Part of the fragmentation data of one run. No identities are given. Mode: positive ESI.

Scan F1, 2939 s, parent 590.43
175.1329 (100), 233.1744 (41), 227.2005 (34), 219.2107 (17), 237.2217 (13), 163.1478 (13), 176.1367 (12), 307.2626 (11), 441.2965 (8), 177.1123 (7), 291.2172 (7), 199.1690 (7), 234.1777 (6), 309.2266 (6), 247.2051 (6), 355.0687 (6), 285.0090 (6), 321.1675 (6)

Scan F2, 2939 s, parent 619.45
227.2004 (100), 264.2683 (53), 239.1065 (48), 175.1329 (40), 157.1224 (17), 233.1744 (16), 228.2039 (13), 250.2528 (13), 265.2721 (12), 278.2836 (11), 240.1099 (6), 133.0862 (6), 176.1363 (5), 307.2635 (5), 149.0232 (4), 159.1382 (4), 135.1168 (4), 338.3409 (4)

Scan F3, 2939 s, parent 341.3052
57.0707 (100), 71.0863 (89), 69.0707 (84), 83.0862 (82), 95.0861 (71), 97.1017 (70), 85.1018 (55), 81.0705 (52), 109.1015 (33), 67.0550 (28), 111.1172 (26), 55.0551 (25), 98.1050 (24), 84.0894 (21), 123.1172 (19), 70.0740 (18), 135.1168 (17), 121.1014 (17)

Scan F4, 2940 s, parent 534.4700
227.2005 (100), 299.0611 (19), 228.2041 (14), 239.0945 (8), 117.0915 (7), 167.0553 (7), 219.2101 (4), 225.0427 (3), 149.0448 (3), 115.0758 (3), 175.1330 (2), 359.0271 (2), 363.1697 (2), 133.9662 (1), 135.1170 (1), 121.1019 (1), 133.0856 (1), 122.0086 (1)

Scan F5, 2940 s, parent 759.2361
175.1329 (100), 233.1746 (58), 227.2003 (50), 299.0615 (40), 157.1223 (35), 307.2628 (34), 184.0734 (32), 359.0280 (26), 285.0095 (17), 309.2780 (16), 355.0698 (15), 225.0426 (13), 291.2171 (12), 757.5351 (12), 737.5027 (12), 300.0612 (11), 167.0556 (11), 679.4579 (11)

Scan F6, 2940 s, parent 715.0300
713.5170 (100), 309.2785 (95), 171.1379 (77), 175.1329 (70), 227.2005 (45), 233.1745 (32), 157.1223 (25), 523.4723 (20), 299.2575 (18), 524.4752 (17), 307.2625 (13), 149.0234 (13), 291.2161 (8), 191.1429 (8), 195.0026 (8), 176.1362 (7), 159.1378 (6), 518.2845 (6)

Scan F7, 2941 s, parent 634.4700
264.2684 (100), 278.2841 (49), 265.2719 (20), 250.2528 (17), 279.2876 (10), 175.1329 (10), 233.1744 (4), 157.1223 (4), 251.2567 (3), 227.2007 (3), 362.2347 (3), 262.2526 (2), 276.2686 (2), 282.2788 (2), 133.0860 (2), 135.1169 (2), 307.2625 (2), 290.2836 (2)

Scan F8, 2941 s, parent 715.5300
309.2784 (100), 171.1379 (72), 713.5164 (30), 175.1329 (29), 227.2003 (19), 233.1745 (14), 157.1223 (12), 524.4756 (7), 307.2633 (6), 715.5219 (6), 149.0233 (4), 195.0031 (4), 191.1430 (4), 299.2578 (3), 291.2158 (3), 176.1362 (3), 159.1377 (3), 505.3347 (3)

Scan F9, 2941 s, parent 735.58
309.2784 (100), 171.1379 (84), 310.2817 (27), 328.2841 (12), 172.1412 (12), 227.2004 (11), 175.1329 (7), 233.1745 (3), 311.2867 (3), 157.1223 (3), 329.2874 (2), 307.2624 (2), 255.2312 (2), 228.2033 (2), 199.1690 (1), 184.0733 (1)

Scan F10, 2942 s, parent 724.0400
313.2733 (100), 175.1329 (25), 314.2767 (21), 299.2578 (17), 233.1746 (11), 157.1223 (11), 535.4714 (8), 227.2002 (7), 307.2625 (5), 199.1693 (4), 311.2575 (4), 563.3766 (4), 505.3354 (4), 536.4752 (4), 447.2935 (3), 184.0732 (3), 621.4186 (3), 679.4572 (3)

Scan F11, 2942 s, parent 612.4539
175.1329 (100), 227.2003 (71), 299.0614 (67), 355.0696 (45), 233.1745 (44), 157.1223 (40), 264.2683 (36), 285.0093 (32), 323.2688 (24), 133.0861 (21), 300.0621 (21), 324.2509 (18), 225.0426 (18), 356.0696 (17), 223.0635 (16), 305.2585 (15), 307.2631 (15), 149.0234 (14)

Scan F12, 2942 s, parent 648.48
227.2004 (100), 255.2315 (91), 199.1692 (77), 264.2681 (32), 312.3257 (26), 228.2037 (18), 175.1329 (18), 256.2351 (17), 278.2838 (16), 200.1725 (12), 276.2681 (11), 290.2841 (10), 535.2975 (8), 233.1746 (8), 157.1222 (6), 250.2524 (6), 262.2525 (6), 265.2718 (5)

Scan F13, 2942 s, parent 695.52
175.1328 (100), 299.2576 (54), 523.4720 (50), 233.1747 (48), 157.1222 (42), 282.2783 (26), 227.2001 (23), 268.2629 (23), 524.4773 (22), 171.1375 (21), 661.4399 (18), 307.2640 (16), 493.2503 (15), 264.2685 (14), 284.2653 (14), 283.2573 (14), 149.0228 (14), 549.3138 (14)

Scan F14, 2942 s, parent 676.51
268.2631 (100), 175.1328 (94), 282.2788 (91), 338.3416 (49), 233.1749 (38), 278.2838 (34), 303.3047 (33), 157.1222 (32), 321.3148 (30), 264.2680 (29), 149.1326 (19), 227.2001 (16), 307.2628 (15), 163.1477 (13), 339.3439 (12), 149.0234 (10), 299.2576 (10), 177.1637 (9)

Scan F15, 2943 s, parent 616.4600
264.2683 (100), 278.2839 (51), 175.1329 (27), 265.2717 (22), 250.2527 (16), 157.1222 (12), 233.1745 (11), 279.2877 (11), 227.2005 (8), 133.0859 (5), 149.0236 (4), 307.2628 (3), 135.1167 (3), 362.2335 (3), 291.2166 (2), 176.1360 (2), 251.2563 (2), 363.1709 (2)

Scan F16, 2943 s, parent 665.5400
227.2003 (100), 255.2315 (83), 199.1692 (68), 228.2037 (17), 256.2349 (17), 200.1726 (10), 175.1328 (9), 264.2683 (7), 278.2840 (5), 233.1742 (4), 157.1223 (4), 359.0275 (3), 276.2679 (3), 290.2846 (2), 257.2375 (2), 229.2062 (2), 265.2716 (1), 307.2634 (1)

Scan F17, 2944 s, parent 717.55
309.2785 (100), 171.1379 (84), 310.2819 (24), 175.1330 (17), 227.2004 (17), 172.1413 (9), 233.1746 (8), 149.0233 (6), 195.0029 (6), 307.2631 (6), 157.1223 (6), 228.2041 (3), 291.2162 (2), 311.2868 (2), 563.3740 (2), 715.5184 (2), 505.3358 (2), 264.2673 (2)

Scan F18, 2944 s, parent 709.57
283.2627 (100), 171.1378 (66), 227.2003 (48), 284.2660 (22), 299.2577 (19), 313.2732 (18), 175.1329 (11), 172.1411 (9), 228.2038 (9), 521.4553 (6), 255.2318 (5), 314.2765 (4), 157.1221 (4), 233.1743 (4), 307.2625 (3), 199.1695 (3), 300.2606 (3), 264.2682 (3)

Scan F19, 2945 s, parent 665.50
227.2004 (100), 255.2316 (66), 199.1692 (60), 228.2038 (21), 256.2347 (13), 200.1729 (10), 359.0274 (10), 175.1329 (8), 278.2834 (7), 264.2690 (6), 233.1743 (5), 157.1227 (4), 257.2382 (3), 276.2686 (2), 265.2717 (2), 254.2471 (2), 307.2625 (1), 299.0620 (1)

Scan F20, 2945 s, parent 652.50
264.2683 (100), 278.2839 (51), 265.2717 (24), 250.2527 (13), 279.2872 (12), 312.3257 (5), 518.4928 (4), 175.1330 (3), 362.2354 (3), 251.2562 (3), 266.2751 (3), 313.3295 (2), 376.2518 (2), 519.4968 (2), 233.1744 (2), 157.1222 (1), 272.2577 (1), 282.2788 (1)

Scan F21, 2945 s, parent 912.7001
227.2004 (100), 255.2316 (98), 256.2350 (18), 228.2037 (15), 89.0603 (3), 95.0860 (3), 71.0863 (2), 109.1015 (2), 85.1018 (2), 81.0705 (2), 83.0861 (2), 257.2379 (1), 69.0707 (1), 117.0910 (1), 73.0291 (1), 67.0550 (1), 87.0448 (1)

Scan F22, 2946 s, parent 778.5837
299.0613 (100), 285.0091 (90), 355.0695 (90), 359.0278 (87), 175.1329 (87), 227.2003 (73), 356.0702 (54), 309.2785 (53), 360.0282 (50), 233.1744 (49), 171.1380 (46), 300.0621 (45), 357.0676 (40), 361.0259 (37), 286.0094 (34), 225.0425 (33), 223.0635 (33), 301.0592 (31)

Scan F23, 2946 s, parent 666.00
227.2003 (100), 255.2315 (53), 199.1692 (44), 228.2039 (19), 175.1328 (13), 264.2681 (12), 256.2347 (11), 278.2839 (9), 200.1727 (8), 359.0280 (6), 233.1745 (5), 157.1225 (5), 265.2726 (3), 276.2687 (3), 307.2628 (2), 229.2064 (2), 279.2879 (2), 250.2526 (2)

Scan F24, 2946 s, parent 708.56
283.2627 (100), 227.2004 (73), 171.1379 (70), 284.2661 (20), 299.2575 (14), 313.2731 (14), 175.1329 (12), 228.2037 (12), 172.1412 (8), 255.2313 (6), 157.1224 (6), 521.4553 (5), 199.1692 (5), 233.1739 (5), 282.2789 (5), 307.2628 (4), 264.2678 (4), 312.3258 (3)

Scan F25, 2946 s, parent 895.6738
227.2003 (100), 255.2315 (100), 256.2348 (24), 228.2037 (18), 229.2065 (3), 257.2379 (3), 175.1327 (2), 157.1224 (1)

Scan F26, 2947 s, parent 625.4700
625.4645 (100), 312.3257 (30), 175.1329 (9), 313.3290 (9), 149.0233 (5), 233.1746 (4), 157.1223 (3), 452.4077 (3), 228.2036 (3), 227.2002 (3), 229.2070 (2), 307.2622 (1), 270.2780 (1), 314.3322 (1), 133.0859 (1), 453.4138 (1), 447.2929 (1), 291.2151 (1)

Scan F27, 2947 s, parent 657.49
576.4958 (100), 175.1329 (47), 577.4990 (46), 233.1745 (23), 157.1223 (20), 227.2003 (15), 578.5028 (12), 312.3260 (7), 278.2840 (7), 264.2677 (6), 307.2626 (6), 563.3768 (5), 176.1363 (5), 159.1377 (5), 621.4173 (5), 505.3355 (5), 291.2167 (4), 447.2932 (4)

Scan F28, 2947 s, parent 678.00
268.2632 (100), 175.1330 (69), 282.2789 (66), 233.1745 (32), 157.1223 (29), 227.2004 (26), 493.2502 (20), 177.1637 (17), 338.3417 (17), 269.2668 (17), 259.2419 (17), 549.3114 (16), 264.2687 (16), 280.2630 (15), 278.2839 (15), 455.1986 (13), 303.3051 (12), 307.2629 (12)

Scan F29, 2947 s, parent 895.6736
227.2004 (100), 255.2316 (97), 256.2350 (17), 228.2039 (13), 117.0914 (4), 95.0861 (4), 87.0447 (4), 115.0757 (3), 81.0705 (3), 71.0862 (3), 89.0602 (3), 109.1016 (2), 85.1017 (2), 69.0706 (2), 99.0808 (2), 83.0863 (2), 67.0550 (1), 73.0292 (1)

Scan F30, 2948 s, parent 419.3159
149.0233 (100), 71.0863 (36), 57.0707 (20), 85.1018 (19), 150.0267 (9), 121.0650 (2), 89.0603 (2), 130.1591 (2), 72.0896 (2), 95.0860 (2), 109.1015 (2), 59.0500 (1), 69.0706 (1), 81.0706 (1), 97.1017 (1), 86.1052 (1)

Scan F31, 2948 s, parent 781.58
255.2317 (100), 175.1330 (57), 227.2005 (34), 233.1745 (27), 219.1743 (17), 307.2631 (16), 393.2971 (13), 256.2355 (12), 522.5244 (11), 523.4669 (11), 171.1378 (8), 309.2786 (8), 363.3374 (8), 413.2657 (8), 621.4194 (8), 299.0612 (7), 312.3254 (7), 563.3755 (7)

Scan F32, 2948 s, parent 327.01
98.9846 (100), 312.3257 (14), 174.9921 (10), 89.0603 (3), 176.9891 (2), 71.0863 (2), 97.1018 (2), 69.0706 (2), 83.0861 (2), 85.1018 (2), 95.0861 (1), 133.0861 (1), 116.9950 (1), 111.1172 (1), 81.0705 (1), 109.1015 (1)

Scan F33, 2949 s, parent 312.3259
312.3255 (100), 88.0762 (12), 102.0917 (8), 57.0707 (6), 71.0863 (4), 69.0706 (3), 74.0607 (3), 116.1071 (3), 83.0861 (3), 97.1016 (2), 85.1017 (2), 95.0860 (2), 81.0705 (1), 100.0762 (1), 130.1229 (1), 121.1014 (1), 111.1171 (1), 135.1167 (1)

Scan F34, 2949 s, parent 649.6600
264.2682 (100), 278.2838 (56), 312.3256 (32), 250.2525 (15), 227.2003 (10), 313.3289 (8), 518.4927 (6), 255.2317 (4), 175.1329 (3), 362.2356 (3), 199.1688 (3), 228.2040 (2), 265.2722 (2), 338.3413 (2), 135.1169 (2), 279.2880 (2), 376.2505 (2), 233.1748 (1)

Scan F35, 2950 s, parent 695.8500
175.1328 (100), 299.2577 (60), 523.4712 (57), 233.1744 (50), 191.1429 (48), 356.2115 (39), 227.2003 (35), 157.1222 (35), 312.3251 (30), 524.4746 (30), 509.4562 (25), 370.2271 (23), 307.2620 (21), 282.2790 (18), 549.3124 (15), 228.2036 (14), 493.2487 (14), 264.2675 (14)

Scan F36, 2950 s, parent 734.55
309.2784 (100), 171.1379 (80), 227.2003 (28), 328.2841 (26), 310.2816 (23), 547.4720 (19), 175.1328 (19), 233.1744 (9), 172.1413 (8), 312.3260 (7), 157.1223 (7), 184.0734 (6), 307.2625 (5), 329.2877 (4), 237.2211 (4), 228.2039 (3), 255.2317 (3), 283.2620 (2)

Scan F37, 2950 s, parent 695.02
175.1328 (100), 523.4711 (58), 299.2575 (57), 282.2787 (48), 233.1745 (45), 227.2003 (42), 157.1222 (40), 191.1430 (32), 312.3253 (28), 356.2113 (24), 524.4756 (23), 268.2633 (22), 370.2278 (21), 264.2676 (17), 307.2631 (17), 493.2501 (17), 661.4395 (15), 549.3121 (15)

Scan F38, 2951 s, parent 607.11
227.2005 (100), 312.3257 (79), 228.2038 (76), 229.2064 (16), 175.1329 (15), 313.3292 (9), 157.1223 (7), 495.2653 (7), 233.1744 (6), 341.2356 (4), 133.0860 (4), 307.2629 (2), 496.2685 (2), 149.1323 (2), 135.1168 (2), 239.1078 (2), 159.1380 (2), 282.2786 (2)

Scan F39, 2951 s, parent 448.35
149.0233 (100), 227.2003 (43), 255.2316 (40), 150.0266 (11), 256.2349 (8), 228.2038 (6), 95.0860 (6), 109.1015 (4), 167.0337 (4), 359.0284 (4), 133.0861 (3), 448.3560 (3), 360.0286 (3), 167.0549 (3), 99.1171 (2), 361.0258 (2), 123.1173 (2), 177.0890 (2)

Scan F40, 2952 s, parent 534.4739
227.2004 (100), 59.0500 (22), 228.2038 (17), 87.0446 (5), 57.0707 (4), 71.0863 (4), 57.0343 (4), 89.0603 (4), 144.1746 (3), 117.0912 (3), 85.1017 (3), 95.0860 (2), 83.0861 (2), 81.0704 (2), 69.0706 (2), 97.1016 (2), 115.0757 (2), 99.0808 (1)

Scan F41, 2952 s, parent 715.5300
309.2782 (100), 175.1327 (79), 171.1378 (79), 227.2003 (67), 524.4749 (54), 191.1427 (52), 233.1744 (40), 157.1222 (35), 312.3257 (27), 195.0026 (20), 307.2623 (20), 713.5215 (18), 356.2118 (16), 313.3286 (15), 523.4695 (14), 525.4803 (14), 195.0835 (12), 149.0232 (11)

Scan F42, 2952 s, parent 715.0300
175.1328 (100), 523.4717 (75), 227.2003 (57), 524.4749 (53), 233.1744 (50), 191.1429 (45), 312.3255 (44), 157.1222 (38), 309.2781 (31), 713.5162 (23), 299.2574 (22), 307.2623 (21), 171.1378 (20), 356.2115 (20), 313.3286 (13), 525.4791 (13), 195.0027 (11), 195.0834 (11)

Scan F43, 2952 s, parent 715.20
175.1328 (100), 227.2002 (75), 309.2784 (65), 191.1430 (56), 524.4750 (56), 523.4719 (54), 171.1378 (49), 357.2098 (48), 312.3258 (47), 233.1744 (46), 356.2118 (43), 157.1221 (36), 713.5167 (30), 307.2631 (24), 371.2253 (21), 338.1972 (20), 337.1822 (20), 336.1837 (19)

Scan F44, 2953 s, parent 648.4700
312.3257 (100), 227.2004 (22), 264.2683 (18), 313.3290 (16), 278.2839 (16), 338.3413 (7), 321.3145 (5), 303.3042 (5), 175.1329 (5), 135.1169 (3), 279.2876 (3), 265.2725 (3), 228.2038 (3), 255.2313 (3), 149.1325 (3), 518.4924 (2), 199.1689 (2), 276.2688 (2)

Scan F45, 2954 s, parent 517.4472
227.2004 (100), 59.0499 (21), 228.2037 (17), 357.2083 (9), 57.0707 (5), 87.0446 (4), 71.0862 (4), 89.0603 (4), 57.0343 (3), 299.0614 (3), 117.0913 (3), 85.1018 (3), 375.2190 (3), 95.0860 (2), 356.2115 (2), 403.2390 (2), 347.1765 (2), 339.1974 (2)

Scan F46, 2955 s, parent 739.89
313.2736 (100), 314.2762 (22), 356.2116 (15), 299.0616 (13), 175.1330 (8), 338.2003 (8), 687.4959 (8), 312.3264 (8), 357.2096 (7), 359.0282 (6), 233.1747 (5), 456.3006 (4), 688.4993 (4), 167.0555 (3), 344.9762 (3), 155.0105 (3), 157.1223 (3), 227.2005 (3)

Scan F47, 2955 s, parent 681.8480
356.2119 (100), 338.2010 (55), 175.1331 (53), 357.2110 (48), 312.3260 (32), 233.1748 (28), 339.2014 (20), 157.1225 (20), 509.4565 (19), 374.2223 (13), 227.2005 (13), 307.2632 (13), 341.2359 (11), 679.4599 (10), 264.2685 (9), 149.0235 (9), 510.4604 (8), 278.2841 (8)

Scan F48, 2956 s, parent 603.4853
227.2004 (100), 228.2037 (16), 59.0500 (12), 57.0343 (2), 87.0446 (2), 57.0707 (2), 117.0912 (2), 95.0861 (2), 71.0862 (2), 115.0757 (1), 229.2062 (1), 109.1015 (1), 81.0705 (1)

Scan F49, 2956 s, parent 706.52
227.2004 (100), 312.3257 (25), 175.1329 (24), 313.2734 (23), 283.2627 (23), 171.1379 (14), 149.0234 (12), 233.1744 (11), 157.1223 (10), 307.2628 (9), 255.2317 (8), 535.4725 (8), 299.2578 (7), 199.1691 (7), 264.2686 (6), 314.2772 (6), 311.2586 (5), 357.0683 (5)

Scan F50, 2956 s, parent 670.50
312.3258 (100), 313.3289 (22), 355.0696 (10), 285.0093 (10), 175.1329 (10), 264.2683 (10), 227.2004 (9), 299.0615 (7), 359.0282 (6), 233.1746 (5), 157.1223 (4), 356.0702 (4), 670.4960 (3), 286.0097 (3), 265.2719 (3), 360.0280 (3), 278.2838 (3), 225.0426 (2)

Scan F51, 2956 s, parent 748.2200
276.2320 (100), 175.1331 (71), 184.0734 (50), 286.2737 (44), 318.2422 (38), 328.2845 (37), 362.2327 (36), 233.1745 (34), 424.2805 (33), 259.2056 (31), 312.3257 (31), 307.2628 (28), 266.2477 (27), 157.1223 (26), 312.2530 (25), 277.2372 (25), 248.2371 (21), 227.2003 (20)

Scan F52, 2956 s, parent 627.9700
625.4647 (100), 626.4680 (80), 227.2003 (16), 313.3290 (12), 175.1329 (11), 312.3257 (8), 314.3319 (7), 149.0233 (6), 157.1222 (5), 233.1744 (4), 264.2682 (3), 355.0687 (3), 228.2037 (2), 299.0607 (2), 285.0099 (2), 133.0861 (2), 278.2835 (2), 359.0275 (2)

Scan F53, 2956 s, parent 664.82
227.2004 (100), 283.2626 (27), 264.2683 (27), 175.1329 (22), 171.1379 (20), 228.2038 (17), 278.2839 (12), 255.2316 (12), 199.1692 (11), 233.1745 (10), 157.1223 (9), 312.3256 (9), 284.2662 (7), 276.2679 (6), 359.0274 (6), 356.2108 (6), 265.2715 (5), 357.2107 (3)

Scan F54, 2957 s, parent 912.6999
227.2005 (100), 255.2317 (67), 228.2038 (11), 256.2351 (11), 89.0603 (4), 95.0860 (3), 87.0446 (3), 117.0912 (3), 71.0863 (2), 81.0706 (2), 109.1015 (2), 85.1018 (2), 69.0707 (2), 115.0757 (2), 83.0861 (2), 113.0600 (1), 73.0291 (1), 67.0550 (1)

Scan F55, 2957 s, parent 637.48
264.2683 (100), 265.2717 (82), 175.1330 (29), 278.2841 (28), 279.2871 (27), 312.3257 (20), 233.1744 (12), 157.1223 (12), 266.2751 (11), 250.2527 (10), 149.0234 (10), 251.2562 (6), 313.3299 (5), 227.2003 (5), 280.2910 (4), 171.1013 (4), 135.1171 (4), 621.4192 (4)

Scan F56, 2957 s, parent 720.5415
313.2734 (100), 175.1330 (58), 312.3258 (41), 233.1747 (30), 157.1223 (21), 227.2004 (20), 307.2628 (15), 149.0234 (12), 311.2580 (9), 184.0734 (9), 299.2572 (8), 679.4609 (8), 621.4182 (7), 505.3353 (7), 563.3768 (7), 255.2319 (7), 547.4721 (7), 291.2134 (6)

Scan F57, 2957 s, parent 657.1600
576.4958 (100), 175.1328 (95), 233.1745 (46), 577.4991 (45), 157.1222 (38), 312.3256 (32), 227.2002 (31), 307.2622 (12), 264.2682 (12), 176.1362 (10), 578.5027 (10), 159.1379 (10), 291.2162 (10), 313.3289 (10), 309.2269 (8), 265.2718 (7), 144.1746 (7), 621.4189 (7)

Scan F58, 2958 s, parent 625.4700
312.3258 (100), 625.4648 (62), 313.3290 (27), 314.3320 (4), 175.1329 (2), 227.2008 (2), 228.2041 (2), 149.0236 (1), 229.2063 (1), 495.2637 (1), 233.1744 (1), 157.1225 (1)

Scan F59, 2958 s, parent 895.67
255.2316 (100), 227.2004 (95), 256.2351 (16), 228.2038 (13), 312.3258 (4), 299.0596 (3), 465.1697 (3), 233.1742 (2), 283.2624 (2), 199.1695 (2), 307.2628 (1)

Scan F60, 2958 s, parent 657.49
576.4963 (100), 175.1330 (90), 577.4990 (52), 233.1746 (40), 157.1223 (36), 312.3257 (33), 227.2005 (30), 307.2627 (13), 176.1367 (11), 313.3286 (11), 578.5013 (11), 291.2168 (11), 264.2683 (10), 159.1379 (7), 447.2912 (7), 505.3318 (6), 149.0236 (6), 621.4175 (6)

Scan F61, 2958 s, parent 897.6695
255.2317 (100), 227.2005 (97), 256.2350 (23), 228.2039 (21), 312.3257 (7), 175.1331 (6), 219.1743 (4), 133.0861 (3), 257.2378 (2), 233.1741 (2), 157.1225 (2), 229.2069 (2), 199.1696 (2), 307.2635 (2), 283.2627 (2), 299.0614 (1), 225.0422 (1), 313.3293 (1)

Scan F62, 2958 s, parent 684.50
356.2116 (100), 357.2097 (94), 175.1329 (69), 338.2006 (36), 312.3258 (35), 359.0281 (33), 375.2194 (31), 157.1224 (30), 374.2219 (30), 233.1745 (29), 339.1993 (27), 355.0697 (27), 149.0234 (27), 285.0093 (25), 358.2121 (21), 299.0613 (19), 225.0425 (15), 307.2633 (15)

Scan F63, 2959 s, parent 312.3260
312.3259 (100), 88.0763 (13), 102.0919 (8), 57.0708 (5), 71.0863 (4), 74.0608 (3), 83.0861 (3), 116.1073 (3), 97.1016 (2), 85.1019 (2), 69.0707 (2), 95.0863 (2), 130.1230 (1), 81.0704 (1), 100.0760 (1), 67.0550 (1), 135.1171 (1), 97.0656 (1)

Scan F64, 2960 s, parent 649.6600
312.3257 (100), 264.2683 (60), 278.2839 (31), 313.3290 (22), 227.2003 (11), 283.2628 (10), 250.2531 (8), 171.1379 (7), 338.3417 (7), 175.1331 (5), 321.3154 (5), 303.3044 (4), 135.1167 (4), 518.4943 (3), 157.1224 (3), 149.1326 (3), 284.2658 (3), 228.2048 (2)

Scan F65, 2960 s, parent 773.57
175.1329 (100), 184.0733 (63), 233.1744 (45), 307.2627 (39), 312.3260 (30), 227.2003 (17), 359.0279 (16), 299.0620 (15), 356.2118 (14), 355.0685 (13), 291.2155 (12), 225.0426 (12), 285.0099 (12), 176.1362 (11), 308.2663 (9), 264.2679 (8), 173.1167 (7), 313.3282 (6)

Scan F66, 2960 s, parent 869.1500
255.2318 (100), 227.2006 (99), 256.2352 (19), 228.2039 (17), 312.3262 (8), 175.1333 (3), 149.0235 (3), 157.1225 (2), 133.0863 (2), 307.2636 (2), 257.2373 (2), 229.2064 (1), 184.0734 (1), 233.1746 (1)

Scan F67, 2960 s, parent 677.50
268.2633 (100), 175.1330 (77), 282.2788 (65), 338.3417 (37), 227.2005 (34), 157.1224 (32), 233.1747 (29), 177.1638 (28), 312.3260 (26), 259.2422 (23), 321.3144 (23), 303.3048 (21), 269.2672 (18), 549.3145 (17), 493.2504 (16), 149.1324 (16), 187.1118 (16), 307.2628 (14)

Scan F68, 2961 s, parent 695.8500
175.1329 (100), 523.4717 (68), 299.2579 (62), 233.1746 (49), 157.1223 (43), 312.3257 (31), 356.2109 (29), 524.4754 (29), 227.2003 (28), 191.1432 (27), 370.2271 (23), 413.2657 (19), 307.2627 (17), 300.2617 (15), 505.3352 (14), 493.2497 (13), 661.4371 (13), 149.0232 (12)

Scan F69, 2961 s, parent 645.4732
283.2630 (100), 227.2005 (77), 171.1380 (60), 264.2684 (55), 276.2684 (30), 175.1333 (16), 312.3254 (16), 278.2848 (10), 265.2718 (9), 233.1746 (8), 157.1222 (8), 255.2316 (7), 149.0234 (6), 199.1687 (6), 313.3285 (5), 163.1481 (5), 277.2716 (4), 149.1328 (4)

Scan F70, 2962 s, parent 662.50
227.2005 (100), 283.2628 (96), 171.1379 (57), 264.2683 (43), 175.1330 (16), 276.2684 (16), 278.2839 (13), 357.2082 (9), 255.2315 (8), 356.2102 (6), 199.1693 (6), 312.3252 (6), 157.1223 (6), 265.2719 (6), 495.2650 (5), 233.1748 (5), 307.2627 (4), 254.2481 (3)

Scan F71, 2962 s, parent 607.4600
312.3257 (100), 227.2005 (50), 228.2038 (48), 229.2067 (19), 175.1329 (19), 495.2659 (17), 313.3289 (17), 157.1222 (9), 233.1742 (8), 338.3417 (6), 496.2688 (5), 303.3045 (5), 321.3149 (5), 135.1168 (4), 341.2368 (4), 133.0859 (3), 149.1324 (3), 439.2034 (3)

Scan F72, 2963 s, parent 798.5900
167.0339 (100), 227.2004 (63), 175.1330 (52), 307.2628 (25), 184.0734 (25), 233.1745 (25), 219.1745 (20), 796.5399 (12), 313.2734 (12), 228.2041 (11), 312.3261 (10), 523.4702 (8), 168.0375 (8), 795.5446 (7), 299.0618 (7), 621.4151 (7), 563.3776 (6), 291.2169 (6)

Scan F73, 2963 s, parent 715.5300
524.4755 (100), 175.1330 (80), 227.2006 (51), 195.0030 (44), 233.1748 (42), 157.1224 (33), 525.4790 (33), 523.4730 (30), 191.1432 (28), 312.3262 (17), 299.2577 (15), 307.2635 (15), 356.2131 (13), 309.2788 (12), 149.0234 (11), 300.2610 (9), 171.1378 (9), 176.1363 (8)

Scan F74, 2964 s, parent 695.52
523.4719 (100), 524.4753 (41), 299.2578 (41), 175.1329 (35), 233.1744 (15), 312.3259 (14), 157.1224 (14), 227.2004 (11), 356.2114 (11), 282.2791 (9), 191.1431 (9), 525.4783 (9), 300.2612 (9), 207.2107 (8), 151.1482 (8), 511.2607 (7), 307.2626 (6), 149.0234 (6)

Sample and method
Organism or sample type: Theonella swinhoei
Instrument: Q Exactive
Preparation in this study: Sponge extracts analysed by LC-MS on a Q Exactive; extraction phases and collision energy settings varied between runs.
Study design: Extracts of Theonella swinhoei (white chemotype) sponges from Israel and Japan were analysed by LC-MS to study production of theonellamide peptides. Runs cover whole sponge, separated cell fractions and different extraction or acquisition settings.
Title: Theonella swinhoei (white chemotype)
